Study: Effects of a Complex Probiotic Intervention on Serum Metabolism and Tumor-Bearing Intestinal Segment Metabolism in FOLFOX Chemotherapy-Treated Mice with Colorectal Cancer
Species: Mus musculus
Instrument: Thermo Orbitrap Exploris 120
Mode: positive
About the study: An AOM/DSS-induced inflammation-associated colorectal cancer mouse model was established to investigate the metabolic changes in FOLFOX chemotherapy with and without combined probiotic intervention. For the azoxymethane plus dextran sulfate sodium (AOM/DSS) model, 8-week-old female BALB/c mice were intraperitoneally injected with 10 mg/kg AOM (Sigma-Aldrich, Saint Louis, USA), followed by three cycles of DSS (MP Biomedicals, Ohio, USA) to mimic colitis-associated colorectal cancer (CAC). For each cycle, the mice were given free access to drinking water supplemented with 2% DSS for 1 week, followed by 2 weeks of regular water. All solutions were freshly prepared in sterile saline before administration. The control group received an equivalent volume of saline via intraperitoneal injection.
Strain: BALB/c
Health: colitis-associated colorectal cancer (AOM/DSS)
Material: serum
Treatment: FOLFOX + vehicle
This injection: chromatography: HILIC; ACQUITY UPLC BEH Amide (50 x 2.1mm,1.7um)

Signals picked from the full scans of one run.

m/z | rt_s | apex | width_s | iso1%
964.663 | 182 | 5.2e5 | 3 | -
376.929 | 182 | 5.0e5 | 5 | -
414.763 | 182 | 4.8e5 | 5 | -
768.702 | 182 | 4.8e5 | 3 | 36
610.719 | 182 | 4.6e5 | 3 | -
490.883 | 182 | 4.3e5 | 5 | -
274.852 | 182 | 4.2e5 | 4 | -
610.852 | 182 | 4.2e5 | 3 | -
140.936 | 182 | 4.1e5 | 3 | -
434.867 | 182 | 3.8e5 | 3 | -
454.833 | 182 | 3.7e5 | 4 | -
722.727 | 182 | 3.6e5 | 2 | -
632.787 | 182 | 3.3e5 | 3 | -
274.910 | 182 | 3.3e5 | 5 | -
474.784 | 182 | 3.2e5 | 4 | -
650.787 | 182 | 3.2e5 | 3 | -
318.878 | 182 | 3.1e5 | 3 | -
318.918 | 182 | 3.1e5 | 5 | -
552.809 | 182 | 3.0e5 | 3 | -
388.861 | 182 | 3.0e5 | 3 | -
194.905 | 182 | 2.9e5 | 3 | -
356.855 | 182 | 2.8e5 | 4 | -
237.892 | 182 | 2.5e5 | 4 | -
632.761 | 182 | 2.5e5 | 4 | -
489.928 | 182 | 2.4e5 | 3 | -
588.861 | 182 | 2.4e5 | 3 | -
376.826 | 182 | 2.2e5 | 3 | -
256.982 | 182 | 2.1e5 | 3 | -
572.740 | 182 | 2.1e5 | 4 | -
566.707 | 182 | 1.9e5 | 4 | -
334.873 | 182 | 1.8e5 | 3 | -
378.927 | 182 | 1.8e5 | 5 | -
474.906 | 182 | 1.8e5 | 4 | -
294.880 | 182 | 1.8e5 | 3 | -
362.905 | 182 | 1.7e5 | 3 | -
473.781 | 182 | 1.7e5 | 4 | -
686.836 | 182 | 1.6e5 | 3 | -
122.924 | 182 | 1.6e5 | 4 | -
335.868 | 182 | 1.5e5 | 4 | -
658.702 | 182 | 1.4e5 | 3 | -
77.927 | 182 | 1.3e5 | 3 | -
572.884 | 182 | 1.3e5 | 3 | -
220.901 | 182 | 1.3e5 | 3 | -
98.926 | 182 | 1.1e5 | 5 | -
583.890 | 183 | 2.4e6 | 3 | -
395.098 | 183 | 2.3e6 | 3 | 19
289.959 | 183 | 2.2e6 | 3 | -
485.913 | 183 | 1.9e6 | 3 | -
681.867 | 183 | 1.6e6 | 3 | -
192.907 | 183 | 1.3e6 | 4 | -
205.998 | 183 | 1.1e6 | 3 | -
493.075 | 183 | 1.1e6 | 3 | -
130.086 | 183 | 1.0e6 | 3 | -
591.052 | 183 | 8.9e5 | 3 | -
427.872 | 183 | 8.2e5 | 3 | -
345.926 | 183 | 8.2e5 | 3 | -
180.872 | 183 | 8.1e5 | 5 | -
525.849 | 183 | 6.6e5 | 3 | -
630.782 | 183 | 6.4e5 | 3 | -
721.803 | 183 | 6.2e5 | 3 | -
487.911 | 183 | 6.1e5 | 3 | -
804.673 | 183 | 5.9e5 | 3 | -
166.951 | 183 | 5.3e5 | 5 | -
510.741 | 183 | 5.3e5 | 4 | -
401.952 | 183 | 5.2e5 | 3 | -
291.958 | 183 | 4.6e5 | 3 | -
819.780 | 183 | 4.3e5 | 3 | -
570.761 | 183 | 4.2e5 | 4 | -
541.880 | 183 | 4.1e5 | 3 | -
474.803 | 183 | 3.9e5 | 3 | -
300.121 | 183 | 3.9e5 | 3 | -
247.949 | 183 | 3.8e5 | 4 | -
429.869 | 183 | 3.1e5 | 3 | -
514.872 | 183 | 2.8e5 | 3 | -
416.895 | 183 | 2.5e5 | 3 | -
374.809 | 183 | 2.1e5 | 4 | -
347.924 | 183 | 2.1e5 | 3 | -
906.613 | 183 | 2.0e5 | 3 | -
512.741 | 183 | 1.9e5 | 5 | -
492.881 | 183 | 1.7e5 | 4 | -
572.762 | 183 | 1.7e5 | 3 | -
483.838 | 183 | 1.4e5 | 3 | -
276.850 | 183 | 1.2e5 | 4 | -
432.792 | 183 | 1.1e5 | 3 | -
96.928 | 183 | 2.0e6 | 6 | -
84.911 | 183 | 1.3e6 | 5 | -
412.764 | 183 | 1.1e6 | 5 | -
86.909 | 183 | 5.9e5 | 5 | -
216.978 | 183 | 4.6e5 | 4 | -
394.102 | 183 | 2.8e5 | 7 | -
385.861 | 183 | 2.5e5 | 4 | -
770.680 | 183 | 2.4e5 | 4 | -
371.962 | 183 | 2.2e5 | 3 | -
532.804 | 183 | 1.8e5 | 3 | -
474.764 | 183 | 1.8e5 | 5 | -
182.888 | 183 | 1.7e5 | 4 | -
467.807 | 183 | 1.4e5 | 3 | -
512.719 | 183 | 1.3e5 | 5 | -
195.881 | 183 | 1.3e5 | 7 | -
468.731 | 183 | 1.3e5 | 5 | -
456.830 | 183 | 1.1e5 | 4 | -
329.894 | 183 | 1.1e5 | 3 | -
141.913 | 183 | 9.4e4 | 5 | -
416.761 | 183 | 9.1e4 | 4 | -
314.787 | 184 | 1.7e6 | 6 | -
232.842 | 184 | 7.3e5 | 6 | -
156.042 | 184 | 7.1e5 | 7 | -
345.002 | 184 | 4.3e5 | 3 | -
347.017 | 184 | 2.9e5 | 3 | -
350.896 | 184 | 2.5e5 | 7 | -
234.840 | 184 | 2.3e5 | 6 | -
189.967 | 184 | 1.6e5 | 5 | -
176.008 | 184 | 1.5e5 | 6 | -
376.788 | 184 | 1.5e5 | 3 | -
550.676 | 184 | 1.1e5 | 5 | -
160.901 | 185 | 9.1e5 | 9 | -
370.754 | 185 | 7.0e5 | 3 | -
316.785 | 185 | 6.5e5 | 6 | -
372.752 | 185 | 2.9e5 | 3 | -
196.952 | 185 | 2.7e5 | 10 | -
414.744 | 185 | 2.5e5 | 6 | -
514.699 | 185 | 2.0e5 | 3 | -
576.699 | 185 | 1.8e5 | 3 | -
452.700 | 185 | 1.8e5 | 6 | -
415.739 | 185 | 1.5e5 | 4 | -
638.699 | 185 | 1.5e5 | 3 | -
396.790 | 185 | 1.4e5 | 6 | -
162.900 | 185 | 1.3e5 | 9 | -
516.698 | 185 | 1.2e5 | 2 | -
276.832 | 185 | 1.1e5 | 6 | -
333.793 | 185 | 1.1e5 | 4 | -
432.841 | 185 | 1.0e5 | 4 | -
678.653 | 185 | 1.0e5 | 3 | -
266.151 | 185 | 8.9e4 | 9 | -
578.697 | 185 | 8.4e4 | 3 | -
201.984 | 185 | 8.3e4 | 4 | -
264.999 | 186 | 1.3e6 | 3 | -
102.091 | 186 | 9.7e5 | 10 | -
70.065 | 186 | 8.9e5 | 10 | -
298.814 | 186 | 2.9e5 | 4 | -
145.108 | 186 | 1.3e5 | 8 | -
354.780 | 186 | 1.2e5 | 4 | -
216.868 | 186 | 1.2e5 | 5 | -
300.811 | 186 | 8.2e4 | 5 | -
189.087 | 186 | 2.6e6 | 3 | -
174.124 | 186 | 1.5e6 | 4 | 8
174.113 | 186 | 7.9e5 | 2 | -
241.155 | 186 | 6.0e5 | 8 | 14
130.050 | 186 | 5.4e5 | 3 | -
172.060 | 186 | 5.0e5 | 3 | -
188.128 | 186 | 3.9e5 | 8 | -
293.113 | 186 | 3.9e5 | 5 | -
120.048 | 186 | 3.6e5 | 8 | -
373.133 | 186 | 2.6e5 | 4 | -
98.071 | 186 | 2.3e5 | 8 | -
382.272 | 186 | 2.2e5 | 17 | 22
123.055 | 186 | 1.6e5 | 2 | -
84.044 | 186 | 1.6e5 | 10 | -
102.037 | 186 | 1.4e5 | 8 | -
78.956 | 186 | 1.2e5 | 8 | -
193.962 | 186 | 9.6e4 | 4 | -
229.155 | 187 | 8.9e5 | 8 | 11
100.076 | 187 | 2.8e5 | 6 | -
320.207 | 187 | 2.4e5 | 3 | -
269.124 | 187 | 2.4e5 | 3 | -
310.176 | 187 | 2.2e5 | 5 | -
117.102 | 187 | 2.2e5 | 5 | -
144.102 | 187 | 1.1e5 | 6 | -
220.118 | 187 | 9.3e4 | 3 | -
158.012 | 188 | 4.7e5 | 13 | -
311.160 | 188 | 3.3e5 | 2 | -
562.324 | 188 | 1.0e5 | 5 | -
199.999 | 188 | 9.3e4 | 12 | -
110.071 | 189 | 6.8e5 | 3 | -
181.028 | 189 | 6.5e5 | 13 | 7
236.043 | 189 | 5.9e5 | 3 | 9
180.077 | 189 | 5.1e5 | 2 | -
274.274 | 189 | 3.3e5 | 8 | -
95.060 | 189 | 3.3e5 | 7 | -
156.077 | 189 | 2.7e5 | 3 | -
171.076 | 189 | 2.5e5 | 7 | -
228.159 | 189 | 1.8e5 | 5 | -
200.023 | 189 | 1.7e5 | 12 | -
257.124 | 189 | 1.4e5 | 5 | -
160.097 | 189 | 1.1e5 | 8 | -
180.102 | 189 | 9.6e4 | 5 | -
213.123 | 189 | 8.8e4 | 5 | -
162.112 | 189 | 1.8e6 | 4 | -
111.055 | 189 | 1.1e6 | 7 | 5
227.139 | 189 | 1.7e5 | 4 | -
197.140 | 189 | 1.4e5 | 8 | -
190.098 | 189 | 1.2e5 | 8 | -
204.144 | 189 | 1.1e5 | 4 | -
129.102 | 189 | 1.0e5 | 8 | -
151.061 | 189 | 9.9e4 | 13 | -
125.071 | 189 | 8.8e4 | 11 | -
242.090 | 189 | 8.7e4 | 5 | -
199.180 | 189 | 8.4e4 | 12 | -
233.915 | 189 | 8.3e4 | 5 | -
130.097 | 190 | 1.0e6 | 8 | 6
